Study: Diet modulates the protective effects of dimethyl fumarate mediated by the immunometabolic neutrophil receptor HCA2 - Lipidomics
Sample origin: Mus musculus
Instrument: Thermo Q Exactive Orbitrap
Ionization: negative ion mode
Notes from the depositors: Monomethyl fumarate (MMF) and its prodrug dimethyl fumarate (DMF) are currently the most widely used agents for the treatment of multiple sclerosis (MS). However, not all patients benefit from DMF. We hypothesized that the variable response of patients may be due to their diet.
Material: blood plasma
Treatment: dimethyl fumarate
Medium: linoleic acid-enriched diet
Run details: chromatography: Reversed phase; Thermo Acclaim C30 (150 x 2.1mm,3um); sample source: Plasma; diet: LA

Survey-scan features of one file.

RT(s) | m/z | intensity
982 | 996.823 | 6.6e4
982 | 537.902 | 6.4e4
982 | 616.931 | 6.3e4
982 | 582.883 | 6.2e4
982 | 1190.537 | 6.1e4
982 | 344.999 | 5.7e4
982 | 632.927 | 5.7e4
982 | 429.152 | 5.6e4
982 | 592.887 | 5.4e4
982 | 580.868 | 5.4e4
982 | 633.115 | 5.2e4
982 | 311.202 | 5.2e4
982 | 782.836 | 5.1e4
982 | 609.343 | 5.1e4
982 | 728.862 | 4.6e4
982 | 496.951 | 4.5e4
982 | 648.856 | 4.4e4
982 | 596.898 | 4.3e4
982 | 698.875 | 4.2e4
982 | 548.943 | 4.1e4
982 | 630.888 | 4.0e4
982 | 1143.644 | 4.0e4
982 | 1036.576 | 4.0e4
982 | 514.895 | 3.9e4
982 | 547.959 | 3.9e4
982 | 660.874 | 3.9e4
982 | 353.201 | 3.9e4
982 | 1258.525 | 3.8e4
982 | 300.006 | 3.7e4
985 | 922.695 | 2.9e5
985 | 664.628 | 2.2e5
985 | 710.635 | 1.5e5
985 | 1510.941 | 1.3e5
985 | 315.042 | 1.2e5
985 | 510.883 | 1.1e5
985 | 530.867 | 9.6e4
985 | 472.835 | 9.1e4
985 | 540.823 | 6.3e4
985 | 1137.740 | 5.8e4
985 | 564.938 | 5.7e4
